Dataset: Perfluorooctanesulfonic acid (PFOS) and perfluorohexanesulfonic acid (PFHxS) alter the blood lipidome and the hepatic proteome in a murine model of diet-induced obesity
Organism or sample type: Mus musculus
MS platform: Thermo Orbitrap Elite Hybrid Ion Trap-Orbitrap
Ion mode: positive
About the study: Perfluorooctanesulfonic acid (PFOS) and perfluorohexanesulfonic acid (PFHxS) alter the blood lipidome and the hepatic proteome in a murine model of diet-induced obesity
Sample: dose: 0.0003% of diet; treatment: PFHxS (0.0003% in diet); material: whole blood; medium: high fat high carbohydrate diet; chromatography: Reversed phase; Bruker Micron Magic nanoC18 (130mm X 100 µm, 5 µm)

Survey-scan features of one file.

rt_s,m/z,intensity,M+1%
1458,448.228,2.2e3,58
1458,443.273,1.9e3,43
1458,851.484,1.2e3,58
1458,676.383,1.1e3,-
1458,580.810,1.1e3,-
1458,483.076,7.3e2,-
1458,555.173,7.0e2,-
1459,430.888,1.1e4,9
1459,428.891,6.3e3,12
1459,434.882,4.3e3,-
1459,452.870,3.0e3,-
1459,454.867,2.0e3,-
1459,483.307,7.3e2,-
1463,406.249,1.4e3,-
1463,828.516,1.2e3,-
1463,574.273,9.2e2,-
1463,417.240,7.1e2,-
1466,556.308,1.6e4,46
1466,869.495,1.9e3,-
1466,913.521,1.9e3,44
1466,414.762,1.3e3,-
1466,979.529,7.8e2,-
1466,935.503,6.9e2,-
1468,564.821,7.8e3,54
1468,567.299,7.3e3,57
1468,562.343,6.6e3,49
1468,564.290,6.3e3,50
1468,585.295,3.1e3,-
1468,431.225,2.6e3,-
1468,431.092,1.8e3,-
1468,607.277,7.6e2,-
1468,612.782,7.4e2,-
1468,613.313,6.9e2,78
1468,930.548,6.7e2,-
1470,593.809,3.1e3,55
1470,602.322,2.4e3,62
1470,604.799,2.2e3,-
1470,572.277,1.1e3,-
1472,596.286,1.2e3,66
1472,447.346,6.5e2,-
1474,656.385,6.9e2,-
1475,585.797,1.5e3,-
1475,467.232,1.1e3,-
1475,580.810,7.8e2,-
1475,780.458,7.2e2,-
1475,618.268,6.7e2,-
1475,615.790,6.6e2,-
1478,456.772,5.4e3,54
1478,448.259,5.4e3,44
1478,459.250,2.1e3,44
1478,465.286,1.4e3,63
1478,605.302,1.2e3,-
1478,912.537,7.3e2,-
1480,467.763,1.4e3,49
1480,470.241,1.2e3,-
1480,485.113,7.9e2,-
1481,657.339,7.9e2,-
1481,626.282,7.9e2,-
1481,895.511,6.8e2,-
1483,586.303,5.6e3,64
1483,356.073,1.8e3,-
1483,957.547,1.7e3,57
1483,1001.573,1.4e3,47
1483,679.511,8.1e2,-
1483,552.307,6.9e2,-
1484,586.834,1.0e4,50
1484,584.357,8.1e3,62
1484,589.312,6.5e3,68
1487,615.821,3.2e3,84
1487,624.335,2.7e3,50
1487,428.262,1.5e3,-
1487,436.775,1.3e3,-
1487,721.351,8.9e2,107
1487,629.290,7.8e2,-
1487,414.080,7.3e2,-
1487,930.549,7.2e2,-
1489,618.299,1.3e3,78
1489,635.326,1.2e3,-
1489,594.289,9.3e2,-
1489,432.091,7.7e2,-
1491,607.308,3.4e3,61
1491,640.281,6.4e2,-
1493,626.813,2.2e3,65
1498,470.272,4.0e3,37
1498,413.077,1.9e3,-
1498,489.246,8.9e2,-
1498,351.178,6.8e2,-
1501,478.785,3.9e3,40
1501,481.263,1.6e3,-
1501,492.254,9.2e2,-
1501,487.299,9.0e2,-
1501,1045.600,8.9e2,-
1501,489.777,8.0e2,-
1503,608.847,1.4e4,53
1503,606.370,1.2e4,56
1503,611.325,7.1e3,71
1503,608.317,5.0e3,66
1503,616.302,8.7e2,-
1503,1008.793,6.6e2,-
1506,458.788,1.3e3,-
1506,520.991,9.3e2,-
1506,659.817,7.5e2,-
1508,637.835,4.0e3,64
1508,646.348,3.1e3,64
1508,657.339,1.4e3,53
1508,450.275,1.1e3,-
1508,656.808,9.0e2,54
1508,611.774,6.4e2,-
1510,629.321,4.2e3,62
1510,648.826,2.5e3,67
1510,640.312,1.8e3,60
1513,685.844,8.6e2,-
1517,628.383,1.2e4,60
1517,630.330,5.1e3,56
1517,492.285,2.3e3,54
1517,509.312,9.2e2,-
1517,638.315,8.3e2,-
1521,630.860,1.1e4,72
1521,633.338,6.1e3,64
1521,500.799,2.6e3,47
1522,642.301,1.1e3,-
1522,678.821,7.3e2,86
1522,407.907,6.9e2,-
1522,489.316,6.7e2,-
1525,651.335,5.2e3,62
1525,668.361,2.6e3,79
1525,670.839,2.4e3,74
1525,662.325,1.7e3,76
1525,679.352,1.2e3,68
1525,629.887,8.5e2,-
1525,681.830,8.1e2,-
1525,633.787,8.0e2,-
1525,648.849,6.7e2,-
1525,461.877,6.6e2,-
1526,659.848,4.1e3,64
1526,480.801,1.2e3,-
1526,653.291,9.5e2,-
1526,676.874,8.6e2,-
1526,536.312,6.5e2,-
1528,472.288,1.6e3,55
1528,673.316,1.1e3,-
1528,775.705,1.1e3,110
1528,692.322,7.4e2,-
1530,456.864,8.2e2,-
1530,644.778,7.5e2,56
1530,682.332,7.3e2,-
1533,361.139,1.0e3,-
1535,644.360,1.8e4,63
1535,650.396,1.2e4,68
1535,652.873,1.1e4,66
1535,652.343,3.3e3,81
1535,690.876,1.9e3,56
1535,422.582,1.4e3,103
1535,428.258,7.3e2,-
1538,655.351,4.5e3,73
1538,522.811,2.4e3,-
1538,514.298,1.4e3,50
1538,437.236,8.7e2,-
1538,525.288,7.3e2,-
1538,651.805,6.5e2,-
1541,684.339,1.8e3,42
1541,701.365,9.4e2,-
1541,703.842,7.0e2,84
1541,395.062,6.8e2,-
1543,673.348,4.5e3,67
1543,681.861,4.2e3,55
1543,655.122,7.2e2,-
1543,415.272,6.7e2,-
1543,447.346,6.7e2,-
1545,690.374,2.7e3,39
1545,692.852,2.1e3,73
1545,589.312,1.4e3,-
1545,459.260,9.2e2,-
1545,396.802,8.9e2,-
1545,675.304,8.5e2,-
1547,502.814,1.8e3,-
1547,494.301,1.2e3,86
1547,666.791,7.7e2,87
1548,677.365,3.0e3,78
1548,684.840,1.1e3,-
1548,647.287,8.5e2,52
1550,666.373,1.2e4,67
1550,672.409,8.3e3,77
1550,674.887,7.6e3,64
1550,437.257,2.5e3,80
1550,444.585,1.5e3,58
1550,664.313,1.0e3,49
1550,655.800,9.5e2,88
1550,448.608,9.2e2,-
1550,693.855,6.9e2,-
1550,631.864,6.5e2,-
1553,522.113,7.5e2,-
1553,677.782,7.0e2,-
1555,442.933,1.6e3,55
1555,536.311,1.1e3,-
1555,450.260,8.1e2,119
1555,723.378,7.5e2,75
1556,356.073,2.4e3,-
1556,712.387,1.9e3,67
1556,413.077,1.0e3,-
1556,544.825,9.9e2,-
1558,695.361,3.5e3,74
1558,714.865,1.7e3,-
1558,706.352,1.2e3,67
1558,717.343,6.6e2,-
1560,703.874,3.3e3,78
1562,685.909,1.6e4,66
1562,694.422,4.7e3,65
1562,451.933,2.5e3,119
1562,699.378,1.8e3,56
1562,524.828,1.4e3,60
1562,464.935,1.1e3,69
1562,688.804,8.5e2,72
1562,720.901,7.1e2,-
1564,688.386,6.3e3,71
1564,457.608,2.3e3,58
1564,516.314,1.9e3,-
1564,459.260,1.5e3,87
1564,715.367,1.1e3,-
1564,559.131,8.0e2,-
1566,696.900,4.1e3,59
1566,611.827,1.4e3,-
1566,669.300,1.1e3,-
1567,677.813,1.3e3,56
1567,697.318,8.6e2,71
1567,760.822,6.7e2,-
1570,686.327,1.4e3,-
1570,705.831,6.5e2,-
1572,725.887,2.0e3,81
1572,717.876,1.8e3,-
1572,736.878,1.1e3,70
1572,558.325,7.4e2,-
1573,728.365,1.1e3,66
1573,433.888,8.3e2,-
1575,707.922,9.1e3,59
1575,472.284,1.9e3,-
1575,473.935,1.7e3,-
1575,734.400,1.3e3,81
1575,467.277,1.1e3,-
1577,699.409,1.4e4,70
1577,466.608,3.0e3,90
1577,717.374,2.6e3,41
1577,413.077,1.9e3,-
1577,479.611,1.2e3,62
1577,721.390,9.4e2,80
1577,690.159,8.1e2,-
1577,477.959,7.8e2,-
1578,710.399,3.7e3,74
1578,718.913,2.7e3,60
1578,716.435,2.5e3,78
1578,538.327,1.1e3,74
1578,474.604,6.6e2,-
1581,546.840,1.6e3,-
1581,472.618,1.3e3,57
1581,432.090,1.2e3,-
1581,699.826,1.1e3,-
1581,726.890,8.4e2,-
1581,555.354,7.1e2,-
1582,733.827,6.8e2,-
1583,452.870,2.0e3,-
1583,355.126,1.1e3,-
1583,691.313,7.9e2,110
1586,474.270,1.2e3,-
1586,708.340,1.2e3,66
1586,719.331,1.1e3,-
1586,608.210,6.8e2,-
1588,747.900,1.4e3,-
1588,738.448,1.2e3,99
1588,732.914,1.2e3,-
1588,710.817,9.6e2,62
1588,487.628,8.1e2,-
1588,743.403,7.3e2,-
1588,716.853,6.9e2,-
1589,729.935,4.3e3,74
1589,481.284,2.7e3,81
1589,611.858,1.9e3,-
1589,758.891,7.5e2,75
1592,721.422,7.0e3,76
1592,486.959,1.8e3,75
1592,739.387,1.6e3,82
1592,523.114,1.3e3,-
1592,488.611,1.2e3,116
1592,623.351,7.3e2,-
1593,732.413,1.6e3,-
1593,628.383,1.3e3,63
1593,740.926,1.3e3,61
1593,756.414,9.0e2,-
1593,631.362,8.9e2,-
1593,727.844,8.0e2,-
1593,677.866,6.7e2,-
1594,748.402,9.7e2,-
1594,494.621,9.4e2,-
1596,736.843,1.8e3,-
1596,568.854,1.2e3,-
1598,453.343,1.2e3,-
1598,560.340,1.1e3,62
1598,499.962,6.9e2,-
1600,414.061,1.0e3,-
1600,492.634,8.8e2,-
1602,501.635,1.7e3,-
1602,730.353,1.1e3,-
1602,494.286,1.1e3,-
1602,713.326,9.8e2,-
1602,415.273,6.6e2,-
1603,743.435,3.2e3,61
1603,751.948,2.2e3,71
1603,496.293,1.9e3,49
1603,503.286,9.7e2,100
1603,721.840,8.6e2,86
1603,733.332,6.6e2,-
1605,761.400,1.0e3,96
1605,508.962,1.0e3,-
1605,507.310,9.7e2,-
1605,359.064,7.3e2,-
1605,754.426,7.1e2,-
1605,487.627,6.8e2,-
1607,760.461,8.0e2,85
1607,713.828,7.9e2,-
1608,501.969,1.5e3,-
1608,741.344,9.9e2,-
1608,732.831,7.7e2,-
1608,769.913,7.3e2,89
1608,528.621,6.7e2,-
1610,495.959,2.3e3,-
1610,743.853,6.6e2,-
1612,738.866,6.9e2,-
1614,582.353,1.3e3,-
1614,528.286,6.6e2,-
1615,765.447,1.2e3,-
1615,590.867,1.2e3,67
1616,523.637,1.0e3,-
1616,518.296,9.0e2,-
1616,1059.791,8.4e2,-
1616,783.915,6.5e2,-
1618,510.634,2.2e3,80
1618,773.961,1.2e3,71
1618,637.093,6.9e2,-
1619,516.644,1.4e3,-
1619,765.950,1.1e3,68
1619,472.283,8.2e2,-
1619,672.911,7.2e2,-
1619,521.985,7.2e2,-
1619,483.076,6.6e2,-
1619,710.901,6.5e2,-
1621,1013.516,1.2e3,92
1621,676.013,9.0e2,-
1621,763.357,8.5e2,-
1621,677.866,7.3e2,-
1621,529.072,7.0e2,-
1622,511.303,9.6e2,-
1622,709.824,6.4e2,-
1622,718.913,6.4e2,-
1624,434.882,2.7e3,-
1624,356.073,2.5e3,-
1624,675.388,1.0e3,-
1624,573.850,7.7e2,-
1624,447.346,6.8e2,-
1624,698.255,6.8e2,-
1625,530.985,1.3e3,61
1625,744.354,7.5e2,-
1625,517.962,6.7e2,-
1627,677.365,9.4e2,-
1627,433.889,6.7e2,-
1627,735.339,6.6e2,-
1629,456.864,9.8e2,-
1629,612.880,9.4e2,-
1629,676.348,9.3e2,-
1629,604.367,8.7e2,91
1629,374.080,6.8e2,-
1629,413.058,6.6e2,-
1629,653.334,6.6e2,-
1630,516.310,1.7e3,-
1630,525.310,1.4e3,95
1630,752.366,9.6e2,-
1630,622.347,6.6e2,-
1636,688.386,8.5e2,-
1638,678.399,7.1e2,-
1640,539.985,8.9e2,-
1641,430.888,1.1e4,8
1641,428.891,4.3e3,-
1641,434.882,3.4e3,-
1641,452.870,2.3e3,-
1641,454.867,2.0e3,-
1641,450.873,1.0e3,-
1641,436.879,9.2e2,-
1641,889.232,6.9e2,-
1643,559.131,1.1e3,-
1643,509.885,8.4e2,-
1643,1186.308,7.7e2,-
1643,529.072,6.7e2,-
1649,355.126,1.8e3,-
1649,369.122,1.2e3,-
1649,554.661,7.3e2,-
1651,544.118,8.2e2,-
1652,523.278,1.9e3,33
1654,356.073,2.3e3,-
1654,554.995,1.1e3,-
1654,699.377,7.0e2,-
1656,372.319,8.7e2,-
1659,492.052,6.9e2,-
